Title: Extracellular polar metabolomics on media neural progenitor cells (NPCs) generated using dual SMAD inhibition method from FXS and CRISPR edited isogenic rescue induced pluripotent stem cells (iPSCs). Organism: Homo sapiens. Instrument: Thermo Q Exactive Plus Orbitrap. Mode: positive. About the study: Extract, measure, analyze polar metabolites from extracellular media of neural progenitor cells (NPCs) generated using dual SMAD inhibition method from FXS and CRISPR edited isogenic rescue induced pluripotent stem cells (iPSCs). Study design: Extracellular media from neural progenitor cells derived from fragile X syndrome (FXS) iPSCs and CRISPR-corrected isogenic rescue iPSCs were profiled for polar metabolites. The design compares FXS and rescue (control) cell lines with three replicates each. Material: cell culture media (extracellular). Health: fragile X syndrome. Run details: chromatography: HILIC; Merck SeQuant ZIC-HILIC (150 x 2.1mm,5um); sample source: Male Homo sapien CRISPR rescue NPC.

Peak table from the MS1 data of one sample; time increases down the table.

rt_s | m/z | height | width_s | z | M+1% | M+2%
352 | 616.227 | 1.6e5 | 7 | - | - | -
353 | 263.083 | 4.6e5 | 21 | - | - | -
353 | 235.074 | 3.9e5 | 11 | - | - | -
353 | 516.163 | 3.7e5 | 17 | - | - | -
353 | 154.134 | 3.3e5 | 10 | - | - | -
353 | 190.107 | 2.7e5 | 74 | - | - | -
353 | 159.092 | 2.3e5 | 14 | - | - | -
353 | 236.083 | 1.5e5 | 20 | - | - | -
355 | 342.169 | 3.2e5 | 14 | - | - | -
355 | 81.920 | 1.8e5 | 9 | - | - | -
355 | 91.029 | 1.7e5 | 50 | - | - | -
355 | 175.144 | 1.6e5 | 57 | - | - | -
355 | 432.200 | 1.4e5 | 9 | - | - | -
355 | 537.142 | 1.2e5 | 24 | - | - | -
356 | 186.123 | 4.4e5 | 121 | - | - | -
356 | 710.274 | 4.1e5 | 13 | 1 | 30 | -
356 | 382.211 | 3.4e5 | 16 | - | - | -
356 | 369.216 | 3.2e5 | 24 | - | - | -
356 | 374.160 | 2.6e5 | 30 | - | - | -
356 | 315.017 | 2.5e5 | 24 | - | - | -
356 | 299.174 | 1.6e5 | 11 | - | - | -
357 | 759.266 | 3.1e5 | 13 | - | - | -
357 | 300.201 | 1.1e5 | 80 | - | - | -
357 | 167.101 | 8.1e4 | 30 | - | - | -
359 | 83.061 | 4.1e5 | 76 | - | - | -
359 | 354.078 | 2.1e5 | 16 | - | - | -
359 | 169.076 | 1.5e5 | 46 | - | - | -
359 | 775.236 | 1.4e5 | 10 | - | - | -
359 | 121.040 | 1.2e5 | 9 | - | - | -
359 | 351.205 | 9.5e4 | 20 | - | - | -
359 | 177.138 | 9.0e4 | 31 | - | - | -
359 | 170.096 | 8.4e4 | 107 | - | - | -
359 | 168.076 | 7.3e4 | 46 | - | - | -
359 | 82.066 | 5.9e4 | 11 | - | - | -
360 | 472.175 | 3.1e5 | 19 | - | - | -
360 | 521.169 | 2.7e5 | 14 | - | - | -
360 | 195.106 | 2.0e5 | 44 | - | - | -
360 | 482.191 | 1.9e5 | 13 | - | - | -
360 | 183.092 | 1.9e5 | 19 | - | - | -
360 | 726.240 | 8.0e4 | 9 | - | - | -
360 | 201.087 | 7.7e4 | 7 | - | - | -
362 | 299.043 | 3.2e5 | 29 | - | - | -
362 | 173.128 | 2.4e5 | 54 | - | - | -
363 | 283.095 | 4.7e5 | 6 | - | - | -
363 | 195.122 | 2.3e5 | 37 | - | - | -
363 | 279.093 | 2.0e5 | 74 | - | - | -
363 | 302.101 | 1.1e5 | 17 | - | - | -
363 | 134.117 | 1.0e5 | 36 | - | - | -
363 | 132.065 | 7.3e4 | 20 | - | - | -
365 | 504.172 | 9.8e4 | 9 | - | - | -
365 | 543.150 | 9.0e4 | 11 | - | - | -
366 | 244.092 | 2.1e5 | 14 | - | - | -
366 | 118.082 | 1.6e5 | 10 | - | - | -
366 | 105.111 | 1.1e5 | 33 | - | - | -
366 | 383.217 | 1.0e5 | 31 | - | - | -
367 | 266.074 | 1.7e5 | 14 | - | - | -
367 | 251.069 | 9.2e4 | 16 | - | - | -
367 | 130.097 | 8.0e4 | 40 | - | - | -
367 | 128.082 | 6.1e4 | 21 | - | - | -
369 | 283.069 | 4.4e5 | 31 | - | - | -
369 | 149.082 | 7.9e4 | 13 | - | - | -
369 | 236.035 | 7.8e4 | 13 | - | - | -
369 | 245.149 | 7.2e4 | 17 | - | - | -
370 | 283.122 | 3.6e5 | 144 | - | - | -
370 | 168.149 | 1.3e5 | 47 | - | - | -
370 | 150.112 | 8.2e4 | 21 | - | - | -
370 | 119.086 | 8.0e4 | 29 | - | - | -
370 | 210.133 | 7.9e4 | 30 | - | - | -
370 | 199.144 | 7.7e4 | 14 | - | - | -
370 | 112.076 | 7.6e4 | 43 | - | - | -
372 | 147.055 | 7.3e4 | 23 | - | - | -
372 | 197.092 | 6.9e4 | 31 | - | - | -
372 | 323.062 | 5.7e4 | 14 | - | - | -
373 | 150.077 | 3.7e5 | 41 | - | - | -
373 | 99.056 | 1.4e5 | 50 | - | - | -
373 | 222.112 | 1.2e5 | 29 | - | - | -
373 | 193.118 | 1.2e5 | 11 | - | - | -
373 | 236.149 | 1.1e5 | 11 | - | - | -
373 | 261.144 | 8.2e4 | 24 | - | - | -
373 | 194.048 | 7.4e4 | 14 | - | - | -
373 | 146.137 | 7.1e4 | 11 | - | - | -
373 | 252.191 | 6.7e4 | 9 | - | - | -
375 | 166.107 | 2.8e5 | 13 | - | - | -
375 | 152.057 | 1.4e5 | 17 | - | - | -
375 | 409.183 | 7.0e4 | 10 | - | - | -
375 | 160.062 | 6.5e4 | 10 | - | - | -
375 | 150.091 | 5.5e4 | 19 | - | - | -
376 | 128.954 | 1.8e5 | 13 | - | - | -
376 | 147.076 | 8.9e4 | 34 | - | - | -
376 | 124.039 | 7.2e4 | 37 | - | - | -
377 | 168.065 | 9.6e4 | 44 | - | - | -
377 | 172.097 | 7.4e4 | 26 | - | - | -
377 | 200.139 | 6.2e4 | 14 | - | - | -
379 | 141.066 | 1.9e5 | 73 | - | - | -
379 | 180.088 | 9.4e4 | 39 | - | - | -
379 | 96.064 | 7.3e4 | 21 | - | - | -
379 | 249.144 | 7.1e4 | 11 | - | - | -
379 | 189.113 | 6.9e4 | 9 | - | - | -
379 | 177.095 | 6.9e4 | 16 | - | - | -
379 | 203.139 | 6.3e4 | 11 | - | - | -
380 | 190.143 | 3.1e5 | 19 | - | - | -
380 | 187.108 | 2.3e5 | 71 | - | - | -
380 | 355.368 | 7.5e4 | 11 | - | - | -
380 | 116.118 | 7.5e4 | 27 | - | - | -
380 | 87.056 | 7.3e4 | 31 | - | - | -
380 | 209.149 | 6.9e4 | 14 | - | - | -
380 | 136.076 | 4.8e4 | 11 | - | - | -
382 | 178.107 | 1.5e5 | 14 | - | - | -
382 | 192.087 | 1.1e5 | 17 | - | - | -
382 | 118.098 | 1.1e5 | 17 | - | - | -
382 | 185.165 | 8.1e4 | 29 | - | - | -
382 | 147.091 | 5.1e4 | 9 | - | - | -
383 | 121.032 | 4.5e5 | 14 | - | - | -
383 | 92.037 | 4.0e5 | 253 | - | - | -
383 | 158.129 | 3.4e5 | 39 | - | - | -
383 | 432.092 | 2.4e5 | 14 | - | - | -
383 | 214.099 | 1.3e5 | 69 | - | - | -
383 | 114.128 | 9.4e4 | 29 | - | - | -
383 | 163.098 | 8.4e4 | 36 | - | - | -
385 | 170.092 | 3.6e5 | 16 | - | - | -
385 | 118.083 | 3.5e5 | 17 | - | - | -
385 | 278.123 | 2.2e5 | 13 | - | - | -
385 | 127.050 | 2.0e5 | 16 | - | - | -
385 | 122.071 | 1.8e5 | 50 | - | - | -
385 | 388.253 | 1.3e5 | 80 | - | - | -
385 | 428.275 | 1.2e5 | 43 | - | - | -
385 | 190.050 | 1.2e5 | 31 | - | - | -
385 | 103.123 | 1.0e5 | 53 | - | - | -
385 | 356.184 | 9.3e4 | 9 | - | - | -
385 | 209.092 | 8.6e4 | 40 | - | - | -
385 | 216.084 | 8.0e4 | 16 | - | - | -
385 | 220.040 | 7.4e4 | 36 | - | - | -
385 | 122.077 | 6.9e4 | 20 | - | - | -
385 | 282.202 | 5.9e4 | 11 | - | - | -
385 | 115.050 | 5.9e4 | 19 | - | - | -
386 | 89.108 | 2.8e5 | 46 | - | - | -
386 | 196.064 | 2.2e5 | 14 | - | - | -
386 | 354.078 | 1.7e5 | 11 | - | - | -
386 | 73.078 | 1.7e5 | 11 | - | - | -
386 | 108.068 | 1.4e5 | 46 | - | - | -
386 | 316.190 | 1.3e5 | 29 | - | - | -
386 | 182.084 | 1.0e5 | 37 | - | - | -
386 | 351.143 | 5.3e4 | 9 | - | - | -
387 | 198.123 | 2.4e5 | 29 | - | - | -
387 | 314.138 | 2.3e5 | 11 | - | - | -
387 | 298.161 | 1.9e5 | 13 | - | - | -
387 | 160.108 | 1.7e5 | 13 | - | - | -
387 | 222.116 | 1.7e5 | 14 | - | - | -
387 | 284.196 | 1.3e5 | 44 | - | - | -
387 | 212.084 | 1.2e5 | 34 | - | - | -
387 | 248.058 | 1.0e5 | 14 | - | - | -
387 | 156.149 | 1.0e5 | 44 | - | - | -
387 | 336.120 | 9.0e4 | 10 | - | - | -
387 | 260.112 | 8.6e4 | 9 | - | - | -
389 | 238.086 | 1.8e5 | 14 | - | - | -
389 | 228.232 | 1.6e5 | 134 | - | - | -
389 | 283.175 | 1.4e5 | 91 | - | - | -
389 | 222.108 | 1.4e5 | 16 | - | - | -
389 | 246.181 | 9.8e4 | 19 | - | - | -
389 | 278.247 | 8.6e4 | 49 | - | - | -
389 | 313.176 | 7.2e4 | 10 | - | - | -
389 | 103.087 | 7.0e4 | 31 | - | - | -
390 | 130.123 | 3.5e5 | 43 | - | - | -
390 | 153.102 | 3.4e5 | 49 | - | - | -
390 | 155.118 | 3.0e5 | 100 | - | - | -
390 | 183.113 | 2.8e5 | 49 | - | - | -
390 | 226.107 | 2.7e5 | 13 | - | - | -
390 | 140.082 | 1.7e5 | 76 | - | - | -
390 | 130.106 | 1.6e5 | 33 | - | - | -
390 | 188.092 | 1.4e5 | 20 | - | - | -
390 | 241.154 | 1.3e5 | 67 | - | - | -
390 | 344.227 | 1.3e5 | 17 | - | - | -
390 | 199.086 | 1.2e5 | 44 | - | - | -
390 | 112.100 | 9.5e4 | 14 | - | - | -
390 | 178.072 | 9.4e4 | 23 | - | - | -
390 | 182.117 | 9.4e4 | 13 | - | - | -
390 | 164.082 | 9.1e4 | 9 | - | - | -
390 | 221.092 | 9.0e4 | 24 | - | - | -
390 | 219.079 | 8.7e4 | 43 | - | - | -
390 | 218.128 | 7.7e4 | 14 | - | - | -
390 | 179.081 | 7.1e4 | 41 | - | - | -
392 | 144.113 | 4.1e5 | 71 | - | - | -
392 | 198.079 | 2.8e5 | 16 | - | - | -
392 | 187.144 | 1.2e5 | 41 | - | - | -
392 | 212.105 | 1.2e5 | 34 | - | - | -
392 | 279.159 | 1.2e5 | 129 | - | - | -
392 | 333.168 | 1.0e5 | 19 | - | - | -
392 | 150.112 | 1.0e5 | 14 | - | - | -
392 | 204.087 | 9.5e4 | 49 | - | - | -
392 | 200.058 | 7.9e4 | 20 | - | - | -
392 | 239.248 | 7.2e4 | 7 | - | - | -
392 | 365.206 | 6.8e4 | 26 | - | - | -
393 | 223.074 | 2.0e5 | 16 | - | - | -
393 | 185.128 | 1.7e5 | 39 | - | - | -
393 | 208.133 | 1.3e5 | 67 | - | - | -
393 | 184.144 | 1.2e5 | 43 | - | - | -
393 | 172.144 | 7.9e4 | 19 | - | - | -
393 | 225.123 | 7.8e4 | 43 | - | - | -
393 | 348.070 | 7.3e4 | 14 | - | - | -
393 | 112.039 | 6.9e4 | 31 | - | - | -
396 | 169.097 | 2.9e5 | 229 | - | - | -
396 | 125.038 | 1.0e5 | 43 | - | - | -
396 | 209.149 | 9.7e4 | 47 | - | - | -
396 | 141.051 | 8.9e4 | 44 | - | - | -
396 | 158.165 | 7.6e4 | 26 | - | - | -
397 | 182.092 | 2.5e5 | 17 | - | - | -
397 | 339.373 | 2.2e5 | 77 | - | - | -
397 | 119.118 | 1.7e5 | 89 | - | - | -
397 | 210.112 | 1.4e5 | 40 | - | - | -
397 | 128.090 | 1.4e5 | 77 | - | - | -
397 | 131.081 | 1.2e5 | 47 | - | - | -
397 | 94.065 | 1.2e5 | 107 | - | - | -
397 | 202.155 | 1.1e5 | 34 | - | - | -
397 | 144.138 | 1.0e5 | 43 | - | - | -
397 | 142.050 | 9.9e4 | 46 | - | - | -
397 | 137.107 | 8.6e4 | 41 | - | - | -
397 | 215.102 | 7.4e4 | 9 | - | - | -
397 | 179.129 | 6.6e4 | 14 | - | - | -
399 | 116.081 | 3.4e5 | 16 | - | - | -
399 | 283.131 | 2.8e5 | 16 | - | - | -
399 | 125.090 | 2.5e5 | 116 | - | - | -
399 | 143.118 | 1.8e5 | 73 | - | - | -
399 | 120.102 | 1.6e5 | 133 | - | - | -
399 | 138.066 | 1.3e5 | 47 | - | - | -
399 | 89.071 | 1.0e5 | 46 | - | - | -
399 | 213.171 | 9.6e4 | 19 | - | - | -
399 | 206.129 | 8.9e4 | 66 | - | - | -
399 | 220.093 | 7.5e4 | 9 | - | - | -
399 | 82.066 | 7.2e4 | 13 | - | - | -
400 | 98.060 | 2.7e5 | 19 | - | - | -
400 | 95.049 | 2.0e5 | 6 | - | - | -
400 | 368.166 | 2.0e5 | 7 | - | - | -
400 | 310.107 | 1.3e5 | 13 | - | - | -
400 | 252.191 | 1.1e5 | 40 | - | - | -
400 | 224.112 | 1.0e5 | 10 | - | - | -
400 | 161.092 | 7.9e4 | 10 | - | - | -
402 | 160.034 | 4.2e5 | 16 | - | - | -
402 | 138.052 | 3.3e5 | 9 | - | - | -
402 | 344.133 | 2.3e5 | 20 | - | - | -
402 | 366.115 | 1.5e5 | 14 | - | - | -
402 | 384.143 | 1.2e5 | 6 | - | - | -
402 | 251.096 | 1.2e5 | 54 | - | - | -
402 | 358.218 | 1.1e5 | 11 | - | - | -
402 | 215.139 | 9.0e4 | 46 | - | - | -
402 | 210.133 | 6.1e4 | 19 | - | - | -
403 | 255.155 | 3.0e5 | 41 | - | - | -
403 | 327.158 | 2.8e5 | 14 | - | - | -
403 | 79.042 | 2.3e5 | 20 | - | - | -
403 | 355.172 | 1.6e5 | 14 | - | - | -
403 | 193.133 | 1.4e5 | 119 | - | - | -
403 | 71.062 | 1.2e5 | 30 | - | - | -
403 | 167.093 | 1.2e5 | 97 | - | - | -
403 | 437.132 | 1.2e5 | 19 | - | - | -
403 | 363.089 | 9.3e4 | 13 | - | - | -
405 | 225.144 | 1.8e5 | 31 | - | - | -
405 | 126.091 | 1.7e5 | 24 | - | - | -
405 | 142.086 | 1.3e5 | 50 | - | - | -
405 | 434.176 | 1.1e5 | 10 | - | - | -
405 | 103.055 | 9.5e4 | 13 | - | - | -
405 | 224.091 | 6.8e4 | 17 | - | - | -
406 | 116.031 | 4.2e5 | 14 | - | - | -
406 | 175.119 | 1.6e5 | 14 | - | - | -
406 | 216.084 | 1.2e5 | 20 | - | - | -
406 | 335.091 | 1.1e5 | 13 | - | - | -
406 | 223.144 | 9.2e4 | 14 | - | - | -
407 | 140.068 | 3.9e5 | 19 | - | - | -
407 | 189.123 | 3.6e5 | 23 | - | - | -
407 | 155.154 | 2.6e5 | 6 | - | - | -
407 | 208.144 | 2.6e5 | 129 | - | - | -
407 | 198.112 | 2.6e5 | 23 | - | - | -
407 | 129.139 | 2.5e5 | 84 | - | - | -
407 | 261.030 | 2.0e5 | 9 | - | - | -
407 | 124.076 | 1.9e5 | 26 | - | - | -
407 | 163.086 | 1.6e5 | 79 | - | - | -
407 | 247.106 | 1.4e5 | 49 | - | - | -
407 | 341.185 | 1.3e5 | 10 | - | - | -
407 | 216.123 | 1.2e5 | 30 | - | - | -
407 | 131.162 | 1.1e5 | 50 | - | - | -
407 | 150.091 | 1.0e5 | 40 | - | - | -
407 | 348.070 | 9.8e4 | 17 | - | - | -
407 | 160.076 | 9.4e4 | 20 | - | - | -
407 | 158.165 | 9.3e4 | 37 | - | - | -
407 | 190.122 | 9.1e4 | 14 | - | - | -
407 | 292.186 | 8.8e4 | 10 | - | - | -
407 | 202.155 | 8.6e4 | 19 | - | - | -
407 | 409.183 | 8.5e4 | 20 | - | - | -
409 | 113.071 | 3.8e5 | 124 | - | - | -
409 | 111.044 | 2.1e5 | 16 | - | - | -
409 | 118.090 | 1.6e5 | 21 | - | - | -
409 | 280.186 | 1.5e5 | 31 | - | - | -
409 | 200.139 | 1.4e5 | 36 | - | - | -
409 | 183.079 | 1.3e5 | 37 | - | - | -
409 | 164.070 | 1.2e5 | 26 | - | - | -
409 | 180.088 | 1.0e5 | 26 | - | - | -
409 | 223.107 | 1.0e5 | 33 | - | - | -
409 | 178.086 | 1.0e5 | 16 | - | - | -
409 | 236.139 | 1.0e5 | 20 | - | - | -
409 | 220.133 | 9.2e4 | 21 | - | - | -
409 | 445.164 | 9.0e4 | 16 | - | - | -
409 | 268.111 | 7.8e4 | 11 | - | - | -
410 | 116.084 | 2.5e5 | 6 | - | - | -
410 | 268.186 | 1.8e5 | 27 | - | - | -
410 | 260.058 | 1.6e5 | 13 | - | - | -
410 | 118.134 | 1.3e5 | 77 | - | - | -
410 | 170.064 | 1.2e5 | 13 | - | - | -
410 | 208.096 | 1.1e5 | 24 | - | - | -
410 | 124.040 | 1.1e5 | 14 | - | - | -
410 | 401.101 | 8.6e4 | 9 | - | - | -
410 | 186.160 | 7.1e4 | 17 | - | - | -
412 | 201.123 | 3.0e5 | 69 | - | - | -
412 | 125.107 | 2.0e5 | 73 | - | - | -
412 | 132.149 | 1.7e5 | 61 | - | - | -
412 | 365.105 | 1.7e5 | 44 | - | - | -
412 | 165.113 | 1.7e5 | 88 | - | - | -
412 | 232.040 | 1.5e5 | 69 | - | - | -
412 | 277.082 | 1.1e5 | 13 | - | - | -
412 | 316.190 | 1.1e5 | 14 | - | - | -
412 | 212.084 | 1.1e5 | 9 | - | - | -
412 | 172.144 | 9.4e4 | 29 | - | - | -
412 | 160.181 | 8.4e4 | 33 | - | - | -
412 | 205.097 | 8.3e4 | 14 | - | - | -
412 | 119.060 | 7.4e4 | 14 | - | - | -
412 | 157.170 | 7.3e4 | 9 | - | - | -
413 | 255.101 | 2.3e5 | 16 | - | - | -
413 | 118.082 | 1.7e5 | 23 | - | - | -
413 | 215.102 | 6.7e4 | 14 | - | - | -
413 | 297.196 | 6.7e4 | 6 | - | - | -
413 | 365.207 | 6.4e4 | 11 | - | - | -
415 | 139.086 | 3.8e5 | 233 | - | - | -
415 | 139.106 | 3.4e5 | 50 | - | - | -
415 | 228.101 | 3.3e5 | 19 | - | - | -
415 | 182.129 | 2.9e5 | 74 | - | - | -
415 | 191.186 | 2.2e5 | 54 | - | - | -
415 | 290.102 | 1.7e5 | 16 | - | - | -
415 | 135.092 | 1.7e5 | 76 | - | - | -
415 | 184.108 | 1.5e5 | 71 | - | - | -
415 | 122.076 | 1.3e5 | 7 | - | - | -
415 | 248.233 | 1.0e5 | 40 | - | - | -
415 | 164.082 | 8.6e4 | 13 | - | - | -
415 | 164.107 | 7.2e4 | 9 | - | - | -
416 | 143.081 | 3.7e5 | 51 | - | - | -
416 | 246.112 | 3.2e5 | 17 | - | - | -
416 | 225.131 | 2.9e5 | 123 | - | - | -
416 | 167.154 | 2.7e5 | 77 | - | - | -
416 | 137.071 | 2.2e5 | 193 | - | - | -
416 | 333.168 | 1.0e5 | 17 | - | - | -
416 | 137.082 | 9.7e4 | 94 | - | - | -
416 | 278.247 | 8.6e4 | 29 | - | - | -
416 | 188.139 | 7.4e4 | 7 | - | - | -
416 | 103.087 | 6.4e4 | 11 | - | - | -
417 | 247.166 | 4.6e5 | 104 | - | - | -
417 | 179.154 | 3.1e5 | 30 | - | - | -
417 | 118.123 | 2.0e5 | 30 | - | - | -
417 | 294.202 | 1.6e5 | 41 | - | - | -
417 | 234.133 | 1.0e5 | 14 | - | - | -
417 | 197.092 | 9.7e4 | 14 | - | - | -
417 | 200.058 | 9.5e4 | 20 | - | - | -
417 | 108.068 | 8.2e4 | 33 | - | - | -
417 | 114.128 | 7.8e4 | 13 | - | - | -
417 | 82.014 | 7.8e4 | 29 | - | - | -
417 | 248.026 | 6.9e4 | 11 | - | - | -
417 | 128.082 | 6.2e4 | 9 | - | - | -
419 | 110.060 | 3.5e5 | 46 | - | - | -
419 | 360.179 | 2.1e5 | 17 | - | - | -
419 | 123.078 | 1.2e5 | 21 | - | - | -
420 | 142.097 | 2.9e5 | 90 | - | - | -
420 | 133.097 | 2.8e5 | 116 | - | - | -
420 | 162.101 | 2.6e5 | 33 | - | - | -
420 | 178.133 | 2.4e5 | 43 | - | - | -
420 | 167.118 | 2.3e5 | 104 | - | - | -
420 | 265.111 | 2.0e5 | 31 | - | - | -
420 | 118.091 | 2.0e5 | 23 | - | - | -
420 | 264.191 | 1.3e5 | 67 | - | - | -
420 | 131.081 | 1.1e5 | 24 | - | - | -
420 | 138.055 | 1.1e5 | 30 | - | - | -
420 | 228.134 | 1.0e5 | 40 | - | - | -
420 | 432.280 | 1.0e5 | 37 | - | - | -
420 | 201.160 | 7.2e4 | 16 | - | - | -
420 | 149.107 | 7.1e4 | 13 | - | - | -
422 | 105.122 | 1.5e5 | 31 | - | - | -
422 | 192.138 | 1.0e5 | 100 | - | - | -
422 | 88.095 | 9.2e4 | 49 | - | - | -
422 | 185.165 | 9.0e4 | 19 | - | - | -
422 | 215.139 | 5.9e4 | 7 | - | - | -
422 | 222.181 | 5.7e4 | 20 | - | - | -
423 | 85.076 | 3.6e5 | 136 | - | - | -
423 | 141.051 | 1.1e5 | 27 | - | - | -
423 | 155.137 | 1.1e5 | 14 | - | - | -
423 | 163.144 | 8.5e4 | 37 | - | - | -
425 | 202.180 | 3.7e5 | 79 | - | - | -
425 | 128.953 | 2.5e5 | 17 | - | - | -
425 | 134.117 | 1.2e5 | 94 | - | - | -
425 | 85.029 | 9.7e4 | 14 | - | - | -
425 | 114.078 | 9.2e4 | 57 | - | - | -
425 | 196.144 | 7.8e4 | 26 | - | - | -
425 | 146.154 | 5.5e4 | 14 | - | - | -
426 | 106.106 | 4.0e5 | 34 | - | - | -
426 | 103.039 | 3.5e5 | 14 | - | - | -
426 | 200.068 | 3.2e5 | 17 | - | - | -
426 | 116.107 | 2.5e5 | 57 | - | - | -
